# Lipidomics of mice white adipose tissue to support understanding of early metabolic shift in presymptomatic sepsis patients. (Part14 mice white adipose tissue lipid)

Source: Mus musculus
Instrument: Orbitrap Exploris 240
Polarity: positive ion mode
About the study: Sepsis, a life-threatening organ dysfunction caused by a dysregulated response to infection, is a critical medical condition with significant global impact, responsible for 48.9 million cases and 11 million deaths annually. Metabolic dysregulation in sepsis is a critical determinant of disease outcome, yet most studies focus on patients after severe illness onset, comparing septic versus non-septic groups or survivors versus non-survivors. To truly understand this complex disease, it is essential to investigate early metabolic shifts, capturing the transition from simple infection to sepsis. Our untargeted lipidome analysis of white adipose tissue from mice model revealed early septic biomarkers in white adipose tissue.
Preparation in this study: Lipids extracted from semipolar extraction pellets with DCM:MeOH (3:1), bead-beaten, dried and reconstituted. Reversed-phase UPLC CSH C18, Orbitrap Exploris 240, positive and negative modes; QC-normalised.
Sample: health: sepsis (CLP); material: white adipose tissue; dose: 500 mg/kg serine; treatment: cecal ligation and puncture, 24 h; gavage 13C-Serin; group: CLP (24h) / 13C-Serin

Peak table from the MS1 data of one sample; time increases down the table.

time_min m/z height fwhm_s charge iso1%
8.09 225.043 5.1e5 7 - -
8.09 356.071 4.5e5 6 - -
8.09 909.246 4.5e5 6 - -
8.09 231.570 3.4e5 9 - -
8.09 476.306 2.8e5 20 - -
8.09 248.059 2.5e5 5 - -
8.09 556.441 2.4e5 18 - -
8.09 231.564 2.3e5 8 - -
8.09 792.554 2.2e5 16 - -
8.10 925.392 2.0e6 8 1 90
8.10 889.231 1.4e6 7 - -
8.10 926.171 1.3e6 9 - -
8.10 815.214 9.5e5 8 1 61
8.10 745.174 8.4e5 8 1 50
8.10 833.226 5.4e5 8 - -
8.10 231.071 4.8e5 7 - -
8.10 357.067 4.0e5 5 - -
8.11 945.199 2.4e6 8 1 93
8.11 299.062 1.3e6 8 - -
8.11 653.125 5.5e5 6 1 67
8.11 360.029 4.9e5 6 - -
8.11 482.405 3.7e5 19 - -
8.11 223.064 3.7e5 11 - -
8.11 214.918 3.2e5 9 - -
8.11 304.300 3.1e5 38 - -
8.11 1165.137 2.4e5 6 - -
8.12 355.070 1.4e6 8 - -
8.12 891.232 1.2e6 8 1 62
8.12 965.296 1.2e6 12 - -
8.12 359.028 1.1e6 8 - -
8.12 938.286 9.9e5 8 - -
8.12 203.086 9.8e5 10 - -
8.12 926.112 5.6e5 8 - -
8.12 1024.341 5.0e5 6 1 90
8.12 834.224 4.7e5 10 1 70
8.12 227.451 3.1e5 9 - -
8.12 368.425 2.9e5 16 - -
8.12 231.314 2.9e5 8 - -
8.12 228.105 2.6e5 7 - -
8.12 231.820 2.6e5 5 - -
8.12 430.089 2.3e5 6 - -
8.14 925.173 1.7e6 8 - -
8.14 924.174 1.7e6 8 - -
8.14 743.175 1.3e6 9 - -
8.14 932.268 1.3e6 7 1 32
8.14 744.175 1.1e6 6 - -
8.14 951.281 1.0e6 10 - -
8.14 268.978 7.5e5 8 - -
8.14 925.114 5.9e5 9 - -
8.14 878.282 5.2e5 8 - -
8.14 879.283 4.7e5 7 - -
8.14 445.120 4.5e5 8 - -
8.14 971.314 4.4e5 8 - -
8.14 429.089 4.3e5 8 - -
8.14 628.195 4.1e5 22 - -
8.14 231.321 4.0e5 9 - -
8.14 281.051 3.4e5 3 - -
8.14 855.244 2.9e5 6 - -
8.14 484.384 2.6e5 8 - -
8.16 283.175 2.7e5 56 - -
8.17 796.585 4.4e5 9 - -
8.17 616.463 2.1e5 15 - -
8.18 804.489 3.2e5 11 - -
8.19 496.421 1.9e5 26 - -
8.20 788.515 2.2e5 4 - -
8.20 838.569 2.0e5 5 - -
8.20 521.328 2.0e5 6 - -
8.20 426.343 1.9e5 30 - -
8.21 580.494 1.5e6 8 1 42
8.21 585.449 1.1e6 10 1 34
8.21 875.159 8.6e5 8 1 56
8.21 797.588 2.3e5 7 - -
8.21 703.213 2.2e5 12 - -
8.21 622.540 2.0e5 5 - -
8.22 817.192 1.1e6 8 1 78
8.22 601.423 8.1e5 10 - -
8.22 608.525 3.7e5 6 - -
8.22 820.192 3.6e5 7 - -
8.22 867.247 2.9e5 6 1 58
8.22 878.243 2.4e5 5 - -
8.23 894.278 2.1e6 8 1 84
8.23 873.160 1.1e6 8 - -
8.23 866.246 2.6e5 8 - -
8.23 879.243 2.3e5 7 - -
8.24 775.595 1.7e6 9 1 49
8.24 857.185 1.4e6 8 1 77
8.24 856.228 1.4e6 8 1 32
8.24 874.161 1.1e6 8 - -
8.24 746.155 2.1e5 7 - -
8.25 692.559 1.2e6 10 1 43
8.25 819.192 6.8e5 8 - -
8.25 602.425 3.8e5 9 - -
8.25 837.564 2.6e5 8 - -
8.25 371.240 2.5e5 29 - -
8.26 806.567 8.1e5 12 - -
8.26 787.595 8.0e5 12 1 14
8.26 791.570 3.8e5 8 - -
8.26 913.291 3.6e5 7 - -
8.26 297.082 2.0e5 23 - -
8.26 821.191 1.9e5 7 - -
8.28 818.606 8.3e5 10 1 51
8.28 702.212 2.2e5 14 - -
8.28 893.255 2.1e5 6 - -
8.28 751.601 2.0e5 8 - -
8.28 784.491 1.8e5 10 - -
8.29 1164.138 2.5e5 9 1 112
8.29 789.553 2.0e5 10 - -
8.30 1166.135 3.8e5 9 1 73
8.31 738.504 6.3e5 8 1 44
8.31 818.279 2.7e5 13 1 61
8.31 1220.199 2.0e5 7 1 106
8.32 746.570 1.6e6 11 1 44
8.32 741.195 3.7e5 10 - -
8.32 792.554 2.4e5 8 - -
8.32 730.540 2.4e5 7 - -
8.33 776.232 1.2e6 10 1 68
8.33 1104.170 2.3e5 9 1 97
8.34 804.265 3.1e5 9 1 74
8.35 742.196 2.8e5 9 - -
8.35 743.195 2.3e5 7 1 45
8.36 770.510 6.5e5 9 1 41
8.36 966.288 1.9e5 7 - -
8.39 786.476 2.0e5 9 1 57
8.39 967.283 1.9e5 7 - -
8.40 910.218 6.0e5 9 1 84
8.41 700.235 9.5e5 8 1 64
8.44 524.504 3.1e5 10 1 30
8.44 506.493 2.4e5 9 1 34
8.51 656.525 1.5e6 9 1 47
8.51 698.573 2.5e5 9 1 50
8.52 589.483 9.5e5 8 1 40
8.52 638.270 9.4e5 8 1 55
8.52 792.592 7.3e5 15 1 56
8.52 684.557 5.1e5 9 1 51
8.52 778.538 2.4e5 8 1 55
8.52 620.524 2.2e5 7 1 31
8.53 796.585 1.6e6 9 1 60
8.53 661.480 8.0e5 9 1 47
8.53 1199.940 6.1e5 6 1 80
8.53 571.473 2.5e5 9 - -
8.54 648.557 2.4e6 8 1 42
8.54 662.572 6.5e5 8 1 50
8.54 764.520 6.2e5 10 1 45
8.54 677.454 5.5e5 9 1 48
8.54 337.274 2.6e5 7 1 28
8.55 647.536 2.0e5 9 - -
8.56 814.559 8.4e5 11 1 53
8.57 772.585 1.1e6 11 1 49
8.57 838.559 3.1e5 11 1 52
8.57 826.490 2.2e5 9 - -
8.58 718.575 1.3e6 24 1 45
8.61 774.543 1.5e6 13 1 53
8.63 596.169 3.4e5 8 1 59
8.68 279.232 2.6e5 11 - -
8.72 724.527 2.0e5 9 1 47
8.73 982.185 3.3e5 7 1 93
8.74 742.576 1.0e6 11 1 51
8.75 954.154 6.2e5 9 1 90
8.75 1010.216 2.8e5 9 1 90
8.75 635.465 1.9e5 8 1 58
8.76 630.510 3.9e5 9 1 45
8.77 700.235 6.7e5 15 1 65
8.81 750.544 2.7e5 11 1 56
8.82 288.922 2.1e5 53 - -
8.89 711.566 4.1e5 9 1 42
8.94 766.537 4.2e5 15 1 47
8.97 674.513 4.4e5 9 1 52
8.99 700.455 1.8e5 8 - -
9.00 1105.171 1.1e6 12 1 106
9.00 1161.234 6.3e5 10 1 106
9.00 335.258 3.9e5 8 - -
9.00 690.594 3.1e5 8 - -
9.01 1252.975 2.5e6 6 1 43
9.01 767.437 2.1e5 8 1 73
9.01 595.513 2.0e5 20 - -
9.02 646.541 9.2e5 6 1 50
9.02 684.557 7.6e5 9 - -
9.02 1132.201 2.9e5 7 1 96
9.02 711.496 2.8e5 7 1 64
9.03 658.540 9.2e5 5 - -
9.03 659.538 6.5e5 8 - -
9.03 699.451 6.1e5 7 - -
9.03 1160.233 5.1e5 11 - -
9.03 706.541 5.0e5 8 1 65
9.03 704.563 4.3e5 5 1 50
9.03 337.274 4.2e5 8 1 34
9.03 676.533 3.3e5 7 1 38
9.03 681.488 2.7e5 7 1 44
9.03 830.462 2.3e5 9 - -
9.04 656.525 2.4e6 8 1 45
9.04 202.078 1.7e6 11 1 13
9.04 689.591 1.5e6 8 - -
9.04 1104.170 1.1e6 10 - -
9.04 662.484 6.2e5 9 - -
9.04 597.488 4.9e5 8 1 38
9.04 797.618 4.8e5 8 - -
9.04 673.552 4.7e5 11 - -
9.04 594.509 3.6e5 22 - -
9.04 203.086 3.2e5 9 - -
9.04 657.460 2.5e5 7 - -
